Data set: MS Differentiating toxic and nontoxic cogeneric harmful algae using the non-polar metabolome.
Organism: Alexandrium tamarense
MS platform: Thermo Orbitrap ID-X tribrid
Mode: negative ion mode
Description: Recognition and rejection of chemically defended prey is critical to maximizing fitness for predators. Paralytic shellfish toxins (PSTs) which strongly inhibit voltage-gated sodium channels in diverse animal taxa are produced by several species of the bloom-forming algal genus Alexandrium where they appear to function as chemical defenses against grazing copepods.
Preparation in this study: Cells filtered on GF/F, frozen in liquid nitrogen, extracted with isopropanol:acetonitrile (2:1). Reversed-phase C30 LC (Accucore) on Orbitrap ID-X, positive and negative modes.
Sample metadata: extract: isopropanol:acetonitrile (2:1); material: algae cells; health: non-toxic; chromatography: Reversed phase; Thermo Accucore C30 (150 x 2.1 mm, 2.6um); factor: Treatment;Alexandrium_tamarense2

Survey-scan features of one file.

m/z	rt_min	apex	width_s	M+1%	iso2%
792.527	3.44	2.4e5	6	52	-
677.500	3.44	1.6e5	5	61	-
664.516	3.45	4.6e5	4	46	-
551.469	3.45	1.8e5	17	-	-
197.808	3.45	1.7e5	2	-	-
635.489	3.45	1.6e5	7	-	-
195.811	3.45	1.5e5	2	-	-
579.535	3.46	7.5e5	4	37	-
1632.006	3.46	6.5e5	4	77	59
743.487	3.46	4.9e5	4	-	-
769.562	3.46	2.8e5	4	53	-
747.483	3.46	2.3e5	10	-	-
868.595	3.46	2.1e5	4	-	-
1079.287	3.46	2.0e5	4	-	-
545.422	3.46	2.0e5	3	55	-
1619.058	3.46	1.8e5	4	-	-
629.465	3.46	1.6e5	7	-	-
1019.480	3.46	1.3e5	4	-	-
869.542	3.47	7.3e5	4	65	-
697.449	3.47	6.7e5	3	40	-
653.442	3.47	3.5e5	3	45	-
921.539	3.47	3.0e5	3	55	-
1073.851	3.47	2.4e5	3	51	-
647.453	3.47	2.2e5	13	44	-
696.453	3.47	2.2e5	3	-	-
173.435	3.47	1.9e5	13	-	-
571.436	3.47	1.7e5	4	-	-
1614.028	3.47	1.7e5	4	106	-
577.520	3.47	9.1e5	5	42	-
493.427	3.47	5.6e5	4	35	-
686.500	3.47	4.1e5	4	61	-
813.516	3.47	4.1e5	6	61	-
609.546	3.47	3.8e5	4	48	-
499.380	3.47	2.8e5	4	-	-
650.500	3.47	2.7e5	4	43	-
1001.550	3.47	2.6e5	3	60	-
1553.956	3.47	2.0e5	4	92	60
771.546	3.47	1.8e5	5	-	-
649.577	3.47	1.8e5	6	-	-
870.560	3.47	1.4e5	5	-	-
769.484	3.48	8.9e5	6	19	40
833.471	3.49	9.0e5	7	50	18
721.449	3.49	6.9e5	4	43	17
640.461	3.49	4.1e5	6	44	-
770.487	3.49	2.2e5	3	-	-
720.453	3.49	2.1e5	4	-	-
759.491	3.49	1.7e5	6	-	-
748.486	3.49	1.4e5	14	-	-
673.468	3.50	8.4e5	4	41	-
730.475	3.50	5.0e5	4	41	-
1145.682	3.50	4.0e5	5	56	-
173.436	3.50	2.6e5	4	-	-
682.526	3.50	2.0e5	4	36	-
1064.536	3.50	1.8e5	5	104	-
628.461	3.51	3.1e5	7	-	-
865.409	3.51	2.0e5	6	-	-
225.008	3.51	1.6e5	5	-	-
648.484	3.51	1.5e5	3	-	-
807.461	3.51	1.5e5	6	53	-
1595.092	3.51	1.4e5	3	118	-
743.511	3.52	9.5e5	4	51	12
705.471	3.52	6.4e5	4	36	-
1366.976	3.52	6.1e5	3	66	38
763.467	3.52	3.2e5	3	50	-
231.932	3.52	1.8e5	13	-	-
1515.000	3.52	1.4e5	2	-	-
877.580	3.53	3.4e5	4	56	-
1386.981	3.53	3.0e5	3	65	-
1557.989	3.53	2.4e5	3	89	91
809.509	3.53	1.8e5	4	58	-
891.530	3.53	1.5e5	8	47	-
763.501	3.53	1.5e5	5	-	-
1842.134	3.54	1.6e5	2	-	-
794.542	3.55	3.7e5	4	33	-
1625.101	3.55	2.8e5	3	119	58
849.585	3.55	2.8e5	6	60	-
656.466	3.55	1.5e5	3	-	-
734.483	3.56	3.5e5	2	40	-
1495.060	3.56	2.4e5	3	75	36
620.489	3.56	2.3e5	9	-	-
869.542	3.57	6.0e5	5	61	17
1634.192	3.58	5.0e5	3	123	57
1764.235	3.58	2.3e5	4	111	74
951.235	3.58	5.5e5	4	68	53
732.490	3.58	3.2e5	3	-	-
894.588	3.58	2.7e5	5	56	21
1504.151	3.58	2.2e5	3	111	52
764.545	3.58	2.0e5	5	-	-
842.561	3.59	2.4e5	6	60	-
1383.018	3.59	1.4e5	3	105	-
766.524	3.59	1.4e5	5	-	-
653.442	3.60	6.8e5	3	40	-
972.603	3.60	2.8e5	5	57	-
669.495	3.60	2.1e5	6	-	-
1548.156	3.60	1.5e5	3	65	-
699.484	3.60	1.5e5	4	-	-
654.477	3.61	2.0e5	6	42	-
1725.197	3.61	1.4e5	4	80	51
696.453	3.62	1.9e5	4	-	-
697.449	3.63	6.8e5	4	46	10
